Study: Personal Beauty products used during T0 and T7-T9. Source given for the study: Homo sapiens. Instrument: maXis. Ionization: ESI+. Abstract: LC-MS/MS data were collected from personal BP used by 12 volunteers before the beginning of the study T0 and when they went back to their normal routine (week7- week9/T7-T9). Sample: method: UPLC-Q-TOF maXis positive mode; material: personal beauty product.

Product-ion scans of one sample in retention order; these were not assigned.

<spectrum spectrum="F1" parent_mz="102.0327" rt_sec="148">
<peak_mz>79.0161 79.1004 84.0885 88.0216 97.0341 99.1269</peak_mz>
<intensity>99.3 9.8 51.1 100.0 55.6 9.0</intensity>
</spectrum>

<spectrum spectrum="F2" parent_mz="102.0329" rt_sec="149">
<peak_mz>79.0173 84.9596 88.0219 97.0261 100.0295</peak_mz>
<intensity>100.0 40.5 51.1 48.9 52.7</intensity>
</spectrum>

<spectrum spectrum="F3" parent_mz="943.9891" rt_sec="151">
<peak_mz>120.8724 467.3222 551.6327 569.9217 570.8522 570.9710 571.0708 584.8878 622.7672 633.3092 746.1077 837.9764 844.8098 848.4309 883.9382 943.9885</peak_mz>
<intensity>12.9 9.5 25.2 27.9 24.5 28.6 31.3 35.4 33.3 14.3 31.3 23.8 12.9 22.4 22.4 100.0</intensity>
</spectrum>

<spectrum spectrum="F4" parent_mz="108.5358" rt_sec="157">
<peak_mz>77.9974 87.0047 89.5073 97.5183 98.5100 98.7275 100.2543 100.8244</peak_mz>
<intensity>16.0 34.7 26.5 36.1 100.0 14.2 16.9 5.0</intensity>
</spectrum>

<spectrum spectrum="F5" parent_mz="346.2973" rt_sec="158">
<peak_mz>167.9887 183.9149 199.1678 200.1853 219.8781 220.0078 243.0169 246.8969 253.9405 272.9887 286.9822 289.0368 299.2102 307.2623 310.2035 313.2044 322.1832 323.1474 344.6574</peak_mz>
<intensity>34.8 17.4 100.0 30.3 31.5 31.5 25.9 29.2 30.9 10.1 23.6 16.3 20.8 34.8 23.0 25.9 20.2 28.1 6.7</intensity>
</spectrum>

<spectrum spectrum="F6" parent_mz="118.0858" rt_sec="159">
<peak_mz>90.0535 118.0864</peak_mz>
<intensity>16.7 100.0</intensity>
</spectrum>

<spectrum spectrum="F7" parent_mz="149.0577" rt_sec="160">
<peak_mz>84.9604 85.0649 101.0621 106.9863 132.0112 138.0496</peak_mz>
<intensity>29.2 95.4 100.0 60.0 44.6 76.9</intensity>
</spectrum>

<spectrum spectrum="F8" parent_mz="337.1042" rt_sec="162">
<peak_mz>101.0622 151.0953 187.0260 190.9944 229.0485 242.0481 279.1858 280.9391 295.1740 296.1202 296.1613 296.1852 297.1782 298.9389 309.1543 311.1997 325.1270 333.0175 335.1869 335.2233 335.3143 337.1060</peak_mz>
<intensity>30.2 18.8 17.7 26.6 22.4 30.7 28.1 22.9 24.0 24.5 19.8 21.9 25.5 20.3 31.2 19.8 23.4 25.0 20.8 20.8 21.9 100.0</intensity>
</spectrum>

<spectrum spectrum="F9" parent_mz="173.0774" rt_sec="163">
<peak_mz>132.1028 138.0964 141.0132 150.0489 153.9582 155.1023 156.1365 157.1193 173.0811</peak_mz>
<intensity>69.1 46.7 31.8 26.2 48.6 53.3 37.4 48.6 100.0</intensity>
</spectrum>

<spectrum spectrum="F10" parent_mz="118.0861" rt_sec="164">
<peak_mz>91.2727 98.9549 107.5157 118.0840</peak_mz>
<intensity>25.2 14.4 19.2 100.0</intensity>
</spectrum>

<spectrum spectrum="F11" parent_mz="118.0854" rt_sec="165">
<peak_mz>101.9695 118.0851</peak_mz>
<intensity>12.8 100.0</intensity>
</spectrum>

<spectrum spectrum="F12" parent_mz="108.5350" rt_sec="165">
<peak_mz>87.0029 95.0294 96.0106 98.0124</peak_mz>
<intensity>83.5 83.5 78.1 100.0</intensity>
</spectrum>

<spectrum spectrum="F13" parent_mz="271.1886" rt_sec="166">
<peak_mz>107.0747 115.0729 125.0942 147.1093 171.0820 202.9117 229.2169 241.9490 255.1780 255.9848 271.1909</peak_mz>
<intensity>43.2 56.8 56.0 22.4 37.6 45.6 40.8 12.8 40.0 21.6 100.0</intensity>
</spectrum>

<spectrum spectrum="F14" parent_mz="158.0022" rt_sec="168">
<peak_mz>85.0942 89.0621 98.9746 105.0335 115.0495 116.0047 149.0117</peak_mz>
<intensity>43.2 37.8 38.7 100.0 13.5 18.0 64.0</intensity>
</spectrum>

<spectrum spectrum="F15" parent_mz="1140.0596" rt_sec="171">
<peak_mz>216.0510 219.0619 220.0672 370.8046 433.1643 547.3132 592.6884 603.7941 651.9862 676.5589 754.5433 822.4709 838.0690 872.0515 872.9792 891.9005 899.8441 943.9919 944.9800 945.0468 945.8782 1051.8102</peak_mz>
<intensity>18.0 100.0 26.6 10.3 14.0 10.3 10.8 10.1 11.3 10.1 10.3 12.1 13.0 11.6 12.3 12.1 9.9 31.0 24.4 10.8 12.1 10.6</intensity>
</spectrum>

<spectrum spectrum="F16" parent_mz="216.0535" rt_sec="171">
<peak_mz>100.9323 104.9093 105.0295 106.0323 149.0131 149.9416 161.0432 165.0872 174.9626 183.0883 187.0966 189.1471 191.8911 193.0550 199.1713 201.0217 206.0959</peak_mz>
<intensity>74.3 67.6 63.5 47.3 18.9 37.8 51.4 74.3 56.7 67.6 63.5 72.9 72.9 36.5 100.0 16.2 59.5</intensity>
</spectrum>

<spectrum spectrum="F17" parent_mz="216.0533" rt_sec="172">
<peak_mz>113.9646 123.0835 153.0221 153.8569 171.1055 176.9352 181.1219 183.0991 191.9930 198.9470</peak_mz>
<intensity>62.8 60.4 45.3 43.0 100.0 52.3 54.6 77.9 70.9 59.3</intensity>
</spectrum>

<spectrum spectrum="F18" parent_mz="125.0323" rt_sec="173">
<peak_mz>99.8885 99.9441 100.0376 107.0830 125.0311</peak_mz>
<intensity>10.9 17.3 12.7 43.6 100.0</intensity>
</spectrum>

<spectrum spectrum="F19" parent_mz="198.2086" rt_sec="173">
<peak_mz>105.0316 124.0492 140.1505 162.0135 163.1111 198.2057</peak_mz>
<intensity>47.5 54.2 33.9 61.9 53.4 100.0</intensity>
</spectrum>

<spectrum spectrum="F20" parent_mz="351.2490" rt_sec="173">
<peak_mz>152.0401 155.1791 187.0695 198.0311 206.9702 220.2204 241.0810 245.1323 252.9343 293.1760 293.1991 303.1921 329.0533 331.1916 331.2169 331.2748 349.1789 351.2500</peak_mz>
<intensity>36.7 54.2 36.7 43.3 59.2 46.7 40.0 55.8 35.8 36.7 45.8 32.5 20.8 32.5 30.8 25.0 35.8 100.0</intensity>
</spectrum>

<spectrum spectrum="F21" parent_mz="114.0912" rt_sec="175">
<peak_mz>102.0057 114.0885</peak_mz>
<intensity>11.4 100.0</intensity>
</spectrum>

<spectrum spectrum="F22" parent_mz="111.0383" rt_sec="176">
<peak_mz>79.0164 87.8654 87.9493 88.0259 97.0282 98.0688 99.0127 99.0359 108.8574</peak_mz>
<intensity>76.6 17.3 25.9 87.6 100.0 19.8 90.1 34.6 28.4</intensity>
</spectrum>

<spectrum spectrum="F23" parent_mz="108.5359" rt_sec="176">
<peak_mz>87.0018 89.9631 90.9482 96.0106</peak_mz>
<intensity>94.8 49.3 75.3 100.0</intensity>
</spectrum>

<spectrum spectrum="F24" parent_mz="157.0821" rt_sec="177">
<peak_mz>114.9706 124.0536 128.9660 129.0179 137.0703 140.0845 142.9752 157.0815</peak_mz>
<intensity>43.0 34.5 41.6 44.4 33.1 25.3 31.0 100.0</intensity>
</spectrum>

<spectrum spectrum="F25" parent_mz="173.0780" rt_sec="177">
<peak_mz>97.0086 106.9575 109.0982 127.1101 128.9682 131.9245 143.0245 148.9840 149.9369 153.9482 154.0666 162.0033 173.0803</peak_mz>
<intensity>60.2 37.2 40.7 20.3 40.7 100.0 58.4 25.7 24.8 46.9 49.6 33.6 51.3</intensity>
</spectrum>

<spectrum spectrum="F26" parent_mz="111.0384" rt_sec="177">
<peak_mz>79.0173 87.0029 88.0228 96.0097 97.0313 99.0110 99.9739 100.8524 105.0091</peak_mz>
<intensity>66.4 36.6 50.4 59.5 65.6 100.0 10.7 13.0 55.0</intensity>
</spectrum>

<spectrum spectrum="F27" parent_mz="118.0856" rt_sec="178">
<peak_mz>75.0377 118.0853</peak_mz>
<intensity>84.2 100.0</intensity>
</spectrum>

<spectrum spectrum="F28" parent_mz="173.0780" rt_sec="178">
<peak_mz>109.1002 121.0233 122.0160 137.9702 150.0122 173.0767</peak_mz>
<intensity>49.2 55.3 42.4 42.4 34.1 100.0</intensity>
</spectrum>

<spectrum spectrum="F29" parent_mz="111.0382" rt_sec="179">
<peak_mz>87.0047 88.0230 89.0227 93.0687 97.0287 99.0151 100.0335 102.0298</peak_mz>
<intensity>100.0 78.0 65.9 50.5 81.3 97.8 62.6 47.2</intensity>
</spectrum>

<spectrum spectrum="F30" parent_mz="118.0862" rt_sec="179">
<peak_mz>81.4767 112.8954 118.0866</peak_mz>
<intensity>14.4 8.9 100.0</intensity>
</spectrum>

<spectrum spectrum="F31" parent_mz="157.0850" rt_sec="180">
<peak_mz>95.0488 104.0295 116.9745 126.0388 139.9787 140.0116 140.1151 142.9841 157.0815</peak_mz>
<intensity>47.3 36.6 52.7 62.5 58.9 32.2 24.1 46.4 100.0</intensity>
</spectrum>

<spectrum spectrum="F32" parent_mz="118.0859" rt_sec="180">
<peak_mz>85.5202 98.3881 105.1661 113.9625 118.0878</peak_mz>
<intensity>48.6 43.6 25.0 40.7 100.0</intensity>
</spectrum>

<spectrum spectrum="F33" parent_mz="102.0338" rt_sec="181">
<peak_mz>79.0176 88.0201 91.0240 97.0272 100.0355</peak_mz>
<intensity>100.0 81.1 51.2 54.3 56.7</intensity>
</spectrum>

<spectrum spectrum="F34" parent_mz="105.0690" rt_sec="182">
<peak_mz>103.0545 105.0686</peak_mz>
<intensity>39.3 100.0</intensity>
</spectrum>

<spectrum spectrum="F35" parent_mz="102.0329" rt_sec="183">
<peak_mz>79.0169 88.0221 89.0377 91.0297 97.0273</peak_mz>
<intensity>76.5 100.0 24.3 19.0 87.5</intensity>
</spectrum>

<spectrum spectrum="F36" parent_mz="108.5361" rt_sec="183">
<peak_mz>86.0044 97.5163 98.0144 98.5115</peak_mz>
<intensity>33.1 19.5 50.6 100.0</intensity>
</spectrum>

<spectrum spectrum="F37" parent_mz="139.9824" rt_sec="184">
<peak_mz>84.9585 98.9547 116.9616 116.9831 121.9803 122.9158 131.9769 139.9797</peak_mz>
<intensity>28.5 48.0 22.8 8.1 61.0 15.4 34.2 100.0</intensity>
</spectrum>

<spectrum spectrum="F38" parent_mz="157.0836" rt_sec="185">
<peak_mz>135.5222 153.0983 157.0818</peak_mz>
<intensity>29.1 30.9 100.0</intensity>
</spectrum>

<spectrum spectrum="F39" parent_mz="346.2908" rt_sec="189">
<peak_mz>112.9249 167.0291 199.1676 200.1657 231.0446 245.0606 257.1440 265.0817 275.1644 281.1190 285.0089 303.1781 306.1624 314.2399 321.9908 324.0596 327.0907</peak_mz>
<intensity>38.9 41.0 100.0 37.5 37.5 25.0 23.6 31.2 38.9 7.6 29.9 27.8 27.1 29.9 38.2 16.7 29.2</intensity>
</spectrum>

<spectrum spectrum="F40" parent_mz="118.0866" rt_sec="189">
<peak_mz>101.0242 118.0854</peak_mz>
<intensity>14.4 100.0</intensity>
</spectrum>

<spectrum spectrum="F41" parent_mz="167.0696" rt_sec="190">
<peak_mz>84.9586 93.0314 103.8857 110.9877 111.0435 111.0618 112.0500 125.9853 130.9627 131.9268 138.0310 139.0733 139.0957 140.0799 143.9963 147.8675 148.0126 151.0049 151.0905 167.0681</peak_mz>
<intensity>4.6 21.4 6.7 5.0 40.1 9.7 5.9 4.6 4.6 1.8 3.7 16.0 7.7 4.3 7.1 5.0 5.7 5.3 4.9 100.0</intensity>
</spectrum>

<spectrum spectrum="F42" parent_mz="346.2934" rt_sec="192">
<peak_mz>113.0962 191.1621 199.1710 200.1701 262.1929 275.1514 286.0135 304.2073 319.2749 323.0299 326.4045</peak_mz>
<intensity>46.1 23.4 100.0 70.2 35.4 23.4 19.9 18.4 37.6 32.6 24.8</intensity>
</spectrum>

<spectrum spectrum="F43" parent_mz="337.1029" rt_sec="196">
<peak_mz>227.0282 239.1312 243.0669 247.1128 254.2007 269.0357 272.9268 274.9569 276.8590 277.0078 287.0904 297.1887 300.0848 300.9912 313.1451 315.1324 331.7998</peak_mz>
<intensity>90.1 54.1 100.0 75.4 42.6 50.8 67.2 42.6 19.7 100.0 93.4 39.3 19.7 19.7 73.7 70.5 32.8</intensity>
</spectrum>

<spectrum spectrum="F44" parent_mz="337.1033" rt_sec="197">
<peak_mz>165.0081 177.0754 188.0170 205.0101 209.0375 248.0011 268.2341 268.8987 271.0976 275.1778 279.2191 291.1212 295.1495 297.2434 314.1379 314.9911 320.1636 335.1097 335.1469 335.2234 337.1049</peak_mz>
<intensity>6.1 14.5 29.0 18.2 22.4 18.2 22.4 16.8 25.7 18.7 25.2 36.9 15.9 15.9 51.4 12.2 30.4 24.3 22.0 12.2 100.0</intensity>
</spectrum>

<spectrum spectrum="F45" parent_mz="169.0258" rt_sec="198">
<peak_mz>100.0216 129.0202 137.8184 139.0417 150.0219 151.0049 151.1050 152.1037 169.0276</peak_mz>
<intensity>54.3 38.6 33.1 66.2 59.0 48.8 31.5 56.7 100.0</intensity>
</spectrum>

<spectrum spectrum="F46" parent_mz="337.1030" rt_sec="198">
<peak_mz>130.9126 210.0417 230.9992 239.0756 240.9760 252.2991 252.9374 261.0576 268.1004 273.1072 291.1228 293.1649 295.1648 319.2850 321.2920 322.3262 325.7187 326.0165 335.3141 337.1054</peak_mz>
<intensity>39.3 20.5 20.1 23.4 14.2 4.2 21.3 28.4 24.3 15.9 18.0 16.3 20.9 20.1 16.3 19.7 21.8 17.6 15.1 100.0</intensity>
</spectrum>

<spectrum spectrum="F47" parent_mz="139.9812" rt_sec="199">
<peak_mz>82.0249 97.9862 112.0373 139.9799</peak_mz>
<intensity>36.2 16.0 34.0 100.0</intensity>
</spectrum>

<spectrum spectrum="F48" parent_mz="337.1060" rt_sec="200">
<peak_mz>87.0436 109.0275 176.9774 177.0647 183.0372 225.0076 229.0363 243.0325 277.1862 281.2189 287.0901 288.9153 297.9119 301.2151 304.1931 314.1376 319.2838 319.9570 322.6867 332.1580 333.3947 337.1051</peak_mz>
<intensity>27.7 15.7 15.3 19.7 15.3 24.1 17.3 15.7 15.3 14.5 14.1 16.5 19.3 14.1 25.3 24.1 18.5 23.3 30.1 24.5 17.7 100.0</intensity>
</spectrum>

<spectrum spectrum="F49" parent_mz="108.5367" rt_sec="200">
<peak_mz>90.9462 98.0156 98.5114 98.6366</peak_mz>
<intensity>25.7 24.8 100.0 12.4</intensity>
</spectrum>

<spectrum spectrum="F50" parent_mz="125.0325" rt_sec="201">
<peak_mz>84.9585 89.9630 106.0261 125.0330</peak_mz>
<intensity>100.0 53.5 41.2 49.1</intensity>
</spectrum>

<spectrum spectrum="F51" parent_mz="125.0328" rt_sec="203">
<peak_mz>106.9432 117.0929</peak_mz>
<intensity>62.0 100.0</intensity>
</spectrum>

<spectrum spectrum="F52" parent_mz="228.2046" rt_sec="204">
<peak_mz>83.0183 105.0296 121.0956 148.9914 149.1386 151.0417 153.1248 173.1347 177.1204 195.1435 209.0921 209.1583 209.9468 211.0746 212.1996</peak_mz>
<intensity>78.3 49.3 68.1 76.8 92.8 91.3 89.8 56.5 40.6 62.3 15.9 100.0 26.1 82.6 65.2</intensity>
</spectrum>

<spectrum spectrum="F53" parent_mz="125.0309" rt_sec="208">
<peak_mz>84.9567 97.0066 122.1215 125.0298</peak_mz>
<intensity>56.6 45.1 37.2 100.0</intensity>
</spectrum>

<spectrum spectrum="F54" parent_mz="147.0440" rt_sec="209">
<peak_mz>91.0430 100.0733 107.0213 123.0283 128.9502 129.9567 147.0455</peak_mz>
<intensity>20.3 15.6 10.2 22.2 16.8 18.4 100.0</intensity>
</spectrum>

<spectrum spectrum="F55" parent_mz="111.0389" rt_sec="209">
<peak_mz>74.9740 79.0209 88.0220 91.0278 96.0090 98.9825 99.0115 99.9222 103.9241</peak_mz>
<intensity>19.7 52.1 57.3 17.1 59.8 41.9 100.0 21.4 9.4</intensity>
</spectrum>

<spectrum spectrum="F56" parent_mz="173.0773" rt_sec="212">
<peak_mz>109.0981 113.9603 125.9874 131.9261 132.0752 148.9753 149.9440 151.9346 157.0643 157.0867 173.0746</peak_mz>
<intensity>21.4 24.4 21.4 15.4 12.0 23.1 30.8 15.0 13.2 26.9 100.0</intensity>
</spectrum>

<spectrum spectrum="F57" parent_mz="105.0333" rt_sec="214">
<peak_mz>95.0468 105.0334</peak_mz>
<intensity>21.9 100.0</intensity>
</spectrum>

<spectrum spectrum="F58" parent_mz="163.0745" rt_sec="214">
<peak_mz>98.8539 105.0322 123.0451 125.9852 139.9857 143.9914 147.0394 163.0721</peak_mz>
<intensity>4.4 100.0 29.2 40.9 25.5 27.7 51.1 90.5</intensity>
</spectrum>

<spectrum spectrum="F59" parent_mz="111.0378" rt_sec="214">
<peak_mz>87.0066 88.0239 97.0281 98.1003 98.9113 99.0112 100.1389</peak_mz>
<intensity>59.8 95.1 100.0 76.8 8.5 68.3 29.3</intensity>
</spectrum>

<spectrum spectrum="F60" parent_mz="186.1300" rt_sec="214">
<peak_mz>85.9767 116.0004 125.9852 127.0911 135.9530 137.1610 146.0287 150.9511 162.9967 163.1110 169.1141 179.0010</peak_mz>
<intensity>98.3 63.8 94.8 91.4 77.6 69.0 100.0 77.6 56.9 96.5 74.1 60.3</intensity>
</spectrum>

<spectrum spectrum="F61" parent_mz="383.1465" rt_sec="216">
<peak_mz>117.0885 150.1145 203.0669 204.0802 229.1117 242.0357 265.0461 267.1053 283.0891 293.1752 301.0599 303.1574 307.1058 313.1343 313.2154 327.1482 337.0456 340.1624 340.2247 364.3193 371.1224 381.2438</peak_mz>
<intensity>39.5 78.1 100.0 33.3 48.2 37.7 35.1 34.2 51.8 37.7 58.8 39.5 37.7 40.4 42.1 48.2 50.9 43.8 39.5 51.8 44.7 39.5</intensity>
</spectrum>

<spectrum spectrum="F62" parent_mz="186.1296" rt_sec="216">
<peak_mz>80.9464 86.9306 93.0380 125.9897 134.9581 143.9580 144.0034 145.1077 152.0253 159.1516 162.0692 163.0222 163.1157 163.9729 164.1205 167.1010 170.0565 180.0186 181.1207 182.0220 182.1212 186.1318</peak_mz>
<intensity>41.4 50.0 36.7 37.5 16.4 23.4 60.2 35.2 39.1 25.8 10.9 30.5 44.5 7.8 50.8 29.7 34.4 33.6 69.5 31.2 35.2 100.0</intensity>
</spectrum>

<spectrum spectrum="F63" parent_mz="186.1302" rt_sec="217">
<peak_mz>91.0563 127.0922 128.1050 142.0869 143.1172 145.1076 163.1147 163.1434 163.1796 163.9627 164.1205 169.0159 172.0585 181.1272</peak_mz>
<intensity>3.9 32.7 21.6 32.0 28.8 39.2 100.0 15.7 12.4 36.6 24.2 28.1 44.4 49.7</intensity>
</spectrum>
